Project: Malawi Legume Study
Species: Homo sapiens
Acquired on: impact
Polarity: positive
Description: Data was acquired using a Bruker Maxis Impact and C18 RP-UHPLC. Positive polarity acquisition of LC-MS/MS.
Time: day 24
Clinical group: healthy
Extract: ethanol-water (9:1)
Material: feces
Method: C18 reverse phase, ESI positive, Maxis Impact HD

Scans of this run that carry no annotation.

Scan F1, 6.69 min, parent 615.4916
133.0852=100, 137.9717=26, 140.0499=32, 173.1362=29, 179.1154=35, 185.9498=24, 206.9767=34, 207.1032=32, 215.1780=20, 245.9364=26, 254.9285=20, 284.0270=27, 288.9248=26, 336.2468=29, 362.8750=23, 369.0318=33, 415.2603=68, 444.3047=29, 453.7700=35, 483.4961=37, 494.3549=35, 518.2099=26, 534.1202=24, 557.2477=26, 592.0643=26, 595.3943=26, 597.4426=27, 615.4964=65

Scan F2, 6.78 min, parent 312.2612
80.9447=21, 98.9849=25, 125.0309=20, 149.0588=48, 159.0246=32, 181.0181=17, 230.1422=21, 252.1344=19, 271.3240=20, 286.9929=22, 312.2580=100

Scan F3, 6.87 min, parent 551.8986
80.9523=52, 90.9794=28, 109.0970=34, 117.0892=100, 130.0635=45, 162.9981=45, 175.1328=91, 186.1288=63, 191.0775=42, 201.9429=45, 242.2813=34, 244.1623=31, 255.1498=30, 343.1590=27, 348.8951=33, 369.3244=45, 444.3904=33, 466.8545=28, 468.0591=28, 472.8525=33, 488.3228=33, 498.2530=49, 521.8698=42, 534.3842=30, 537.0616=28, 544.3324=46, 549.3306=31, 549.3649=28

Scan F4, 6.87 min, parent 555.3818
87.0448=37, 130.0854=26, 151.0744=25, 164.9325=38, 180.0033=25, 184.0707=100, 213.0847=27, 216.9210=25, 220.0282=40, 226.9322=35, 234.2297=33, 261.0311=47, 273.1902=26, 276.0448=25, 322.9200=25, 338.0200=26, 369.3411=67, 370.3507=30, 405.9568=28, 428.2744=26, 430.2852=32, 463.2732=27, 484.9633=26, 495.2970=38, 543.8887=31, 552.3700=44, 553.3512=42, 553.8294=33

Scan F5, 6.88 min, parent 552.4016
80.9492=55, 124.9977=62, 135.0049=45, 155.0116=47, 159.0096=47, 182.8748=49, 187.1463=51, 193.9666=70, 207.9898=49, 244.1660=100, 254.1828=64, 313.2052=45, 344.3085=47, 386.1824=51, 396.1661=45, 407.2976=38, 415.8130=45, 432.9550=57, 487.3342=43, 495.0940=47, 510.9700=43, 516.9247=47, 522.3488=55, 536.0135=60, 537.8871=40, 545.9259=74, 550.6328=96, 552.4083=72

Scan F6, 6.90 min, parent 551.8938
117.0981=59, 149.0287=39, 186.1274=100, 244.1635=54, 248.9561=47, 252.9909=47, 263.0827=27, 281.1260=47, 291.2182=46, 300.8729=31, 310.1939=36, 313.2008=31, 348.1187=31, 349.1612=36, 363.0542=41, 370.3132=44, 404.9602=37, 413.3222=37, 475.6831=41, 482.2061=29, 489.1477=32, 493.2019=39, 507.2305=29, 531.1957=29, 536.3273=32, 546.1717=37, 548.3515=32, 549.2775=31

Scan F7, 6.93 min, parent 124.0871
97.0080=4, 124.0861=100

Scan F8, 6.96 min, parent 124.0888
123.0919=15, 124.0048=3, 124.0371=5, 124.0867=100

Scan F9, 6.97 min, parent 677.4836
117.0905=6, 184.0740=9, 207.0087=4, 208.0992=8, 212.9433=6, 232.2287=6, 245.1534=4, 284.8536=4, 323.1140=4, 337.1520=5, 386.9796=4, 421.0626=5, 435.1140=5, 471.0639=5, 502.0935=4, 507.3094=4, 520.2774=7, 520.6890=4, 538.5170=17, 539.5261=8, 579.3583=5, 591.4851=6, 643.4054=4, 646.0376=6, 659.0060=4, 674.5129=6, 675.3637=4, 677.4871=100

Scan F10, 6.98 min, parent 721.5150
137.0959=10, 184.0764=19, 191.0085=7, 210.1643=5, 247.9563=8, 248.9415=9, 304.0670=8, 308.2909=6, 322.8527=6, 322.9224=6, 333.2205=8, 396.2806=7, 405.0405=5, 410.0233=6, 419.8915=8, 439.3052=6, 569.3259=6, 666.2403=7, 674.2746=7, 677.1697=5, 721.5172=100

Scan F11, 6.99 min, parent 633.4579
136.0900=5, 142.9359=4, 181.0890=4, 182.1671=4, 227.9522=3, 250.0183=4, 266.9005=3, 318.0121=6, 361.6950=4, 365.0345=3, 373.2429=4, 388.8420=3, 440.0880=4, 457.2738=4, 458.9465=3, 496.9333=4, 498.2323=6, 509.2175=4, 539.0956=3, 574.0767=4, 586.5127=9, 588.3721=3, 613.3671=3, 614.3749=3, 631.3557=8, 633.4564=100

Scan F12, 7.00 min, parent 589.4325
104.0622=3, 133.0809=2, 154.0797=3, 197.9781=3, 199.1263=3, 199.1550=2, 221.0266=4, 251.9673=3, 262.9504=3, 281.0213=2, 292.1329=2, 296.2016=2, 297.1188=3, 299.1387=5, 301.1671=3, 306.2477=3, 314.9444=3, 343.1624=6, 344.1728=9, 355.8532=2, 381.9911=3, 398.8964=3, 409.3124=3, 415.2189=3, 452.8486=2, 526.8227=3, 529.7769=2, 589.4302=100

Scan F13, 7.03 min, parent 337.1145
115.0534=81, 116.9949=79, 125.0568=62, 163.1487=57, 177.9824=52, 184.1734=50, 203.0388=43, 217.0755=38, 227.2277=76, 235.0974=100, 259.9923=40, 266.1510=57, 270.0918=45, 274.0109=55, 281.1758=43, 321.3112=45, 326.9128=43, 335.0581=38, 335.2080=60, 335.3411=43

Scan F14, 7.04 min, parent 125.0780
83.0608=62, 84.9590=50, 85.0390=100

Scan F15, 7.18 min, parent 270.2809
85.1036=8, 97.0995=4, 122.1052=4, 126.1088=6, 142.9526=7, 167.0198=4, 216.1344=9, 230.1396=4, 231.1036=6, 249.1493=16, 258.1122=7, 263.1108=6, 270.2833=100

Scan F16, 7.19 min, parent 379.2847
82.9435=5, 89.0612=7, 101.0526=7, 154.1010=5, 177.0298=5, 184.0885=5, 222.0493=5, 234.9692=7, 312.8565=6, 345.9550=7, 368.0502=9, 376.7733=7, 377.2469=11, 377.2974=5, 379.2794=100

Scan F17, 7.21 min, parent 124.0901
84.0530=4, 124.0873=100

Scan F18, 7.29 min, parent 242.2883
77.0111=9, 85.0275=11, 97.9900=11, 116.0012=7, 119.0826=13, 121.0923=9, 185.1100=7, 195.0306=11, 242.2862=100

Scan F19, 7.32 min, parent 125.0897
84.0453=24, 84.8767=32, 84.9608=55, 85.0395=29, 125.0881=100

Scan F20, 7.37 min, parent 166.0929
81.0420=11, 107.0613=10, 120.0809=12, 124.0887=100, 125.0838=14, 148.0644=7, 148.0885=18

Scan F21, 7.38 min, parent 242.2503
83.0882=11, 84.0796=7, 95.0910=5, 198.0828=7, 220.9204=6, 223.1464=7, 224.2401=6, 242.2479=100

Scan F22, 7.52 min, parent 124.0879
79.0554=4, 83.0638=7, 124.0873=100

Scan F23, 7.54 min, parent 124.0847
83.0610=3, 108.0652=3, 115.9652=2, 124.0865=100

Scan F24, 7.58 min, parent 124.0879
84.9592=3, 105.0588=3, 115.9635=5, 124.0870=100

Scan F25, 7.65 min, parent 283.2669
80.9490=68, 81.0689=48, 95.0851=100, 107.9660=40, 125.1002=37, 126.1036=48, 130.0964=48, 139.1144=35, 142.9510=48, 149.1363=62, 153.1271=35, 154.0933=50, 154.1152=45, 167.1460=80, 167.1803=33, 171.1541=55, 181.1588=28, 181.1946=50, 192.9240=70, 205.1942=37, 209.1908=32, 226.2706=27, 243.2394=37, 247.2451=48, 259.0891=50, 266.2568=35

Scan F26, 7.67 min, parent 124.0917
93.5025=3, 124.0877=100

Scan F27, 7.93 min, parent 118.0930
76.9339=79, 115.9624=100

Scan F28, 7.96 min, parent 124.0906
83.0616=1, 115.9627=3, 116.9607=1, 120.9670=1, 124.0867=100

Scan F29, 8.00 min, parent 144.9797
85.0380=11, 87.0159=7, 104.0437=17, 116.9709=5, 117.9803=9, 120.9618=4, 121.9658=100, 123.9637=5, 131.0572=5

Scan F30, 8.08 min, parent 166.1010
80.9483=8, 124.0874=100, 125.0878=7, 148.0876=8, 156.9928=12

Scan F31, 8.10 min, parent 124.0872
83.0633=1, 124.0865=100

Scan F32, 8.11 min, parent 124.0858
83.0455=2, 83.0594=1, 84.0828=1, 85.0769=1, 95.0843=1, 115.9638=3, 124.0866=100

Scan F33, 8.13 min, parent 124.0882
83.0591=1, 84.0466=2, 124.0868=100

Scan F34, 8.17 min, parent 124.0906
76.2167=3, 124.0866=100

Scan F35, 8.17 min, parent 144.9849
117.9626=7, 119.9732=7, 121.9668=100, 122.9699=5, 123.9663=9, 131.9621=10, 144.9824=32

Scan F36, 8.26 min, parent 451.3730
78.0445=11, 82.0640=7, 121.0991=16, 138.1268=8, 152.1499=7, 166.1245=32, 184.1326=47, 185.1428=13, 268.3004=19, 270.2858=7, 270.3166=59, 283.1018=8, 283.8239=13, 284.8229=13, 313.2654=8, 334.7473=17, 390.9880=10, 408.3646=8, 408.4152=22, 409.4298=7, 418.4041=8, 422.8844=9, 436.3536=8, 436.4160=100, 436.4774=8, 437.4084=23, 449.2054=8, 451.3778=17

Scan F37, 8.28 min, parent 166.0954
83.0605=6, 84.0420=6, 124.0865=76, 125.0811=43, 138.0605=6, 166.0986=100

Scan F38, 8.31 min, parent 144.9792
104.0487=9, 121.9660=100, 131.9619=29, 144.9818=29

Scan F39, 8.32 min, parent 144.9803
121.9655=100, 123.9704=4, 131.9598=18, 144.9815=22

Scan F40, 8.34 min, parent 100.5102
88.0035=100, 89.0031=51

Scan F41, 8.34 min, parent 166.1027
107.0603=11, 122.1006=7, 123.0891=8, 124.0856=100, 125.0730=25, 126.0657=9, 148.0899=8, 150.0950=6

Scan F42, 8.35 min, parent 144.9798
76.9219=4, 85.0430=6, 117.9821=5, 121.9658=100, 122.9706=9, 123.9680=6, 126.9680=4, 131.9594=31, 144.9799=22

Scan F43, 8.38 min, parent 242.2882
114.0209=6, 127.1456=5, 151.0710=7, 158.9497=3, 184.8910=21, 185.8864=4, 202.1006=5, 202.9239=5, 222.1208=6, 226.0593=4, 226.1457=5, 227.1239=6, 242.2847=100

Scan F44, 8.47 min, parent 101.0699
83.0859=6, 101.0709=100

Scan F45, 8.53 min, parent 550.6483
117.0839=36, 142.9387=15, 155.0563=24, 184.9369=17, 207.0105=17, 208.9027=16, 215.1414=16, 218.9407=27, 219.1351=16, 227.7918=16, 238.0381=17, 285.8116=18, 296.2322=16, 296.3296=21, 298.3466=100, 371.2367=16, 380.2411=17, 402.7386=24, 402.7651=20, 416.8674=17, 432.9413=20, 435.0747=17, 464.7397=16, 476.0691=17, 484.6938=17, 503.2656=20, 504.7144=19, 548.4268=20

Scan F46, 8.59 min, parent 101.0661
100.0769=16, 100.1083=4, 101.0707=100, 101.1066=5

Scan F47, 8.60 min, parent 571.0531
107.9691=4, 117.0914=10, 135.1124=4, 162.9045=4, 173.0373=4, 173.1235=4, 175.1352=5, 184.8875=9, 185.0126=5, 186.1273=11, 190.8983=4, 211.0405=5, 226.9476=4, 229.0799=5, 233.1714=5, 247.0707=4, 257.9887=3, 267.1820=5, 313.2102=5, 331.2105=4, 351.2233=4, 409.2724=4, 571.0547=100

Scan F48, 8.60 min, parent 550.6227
117.0823=18, 133.0991=21, 175.0527=32, 175.1321=55, 181.0820=18, 184.8843=41, 190.9048=58, 209.0459=21, 211.0963=22, 212.0410=18, 215.2619=30, 233.1763=18, 272.1881=36, 282.2784=28, 294.8864=18, 298.3481=100, 313.2734=26, 381.2090=20, 421.9800=33, 424.1986=24, 446.7084=19, 447.1260=31, 479.6516=30, 506.6551=25, 547.3704=43, 548.5026=46, 548.6188=29, 549.0273=19

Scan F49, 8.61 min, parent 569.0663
80.9450=48, 99.0779=69, 117.0883=100, 121.0848=46, 190.0128=62, 215.1431=67, 226.9085=58, 226.9656=62, 230.8978=56, 239.1472=50, 245.1815=46, 247.0174=46, 247.8243=52, 254.0455=44, 263.9527=44, 273.1693=63, 302.9639=48, 309.3201=100, 343.7683=56, 352.7961=75, 362.9193=62, 390.2597=44, 400.8189=71, 401.1544=69, 404.8336=56, 510.5041=52, 541.8365=75, 552.9576=54

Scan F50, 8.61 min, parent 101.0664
100.0768=6, 100.1194=9, 101.0704=100, 101.1047=11

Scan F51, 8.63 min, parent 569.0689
81.0272=42, 117.0898=100, 137.0978=26, 184.8678=28, 184.8838=29, 215.1391=48, 226.8753=32, 244.1701=32, 247.8284=27, 248.1673=31, 251.1866=28, 282.2767=61, 282.8135=48, 284.2755=28, 313.2041=39, 336.9069=27, 352.8012=60, 429.7664=26, 456.9974=26, 505.6827=30, 520.8991=29, 548.5483=34, 553.2755=34
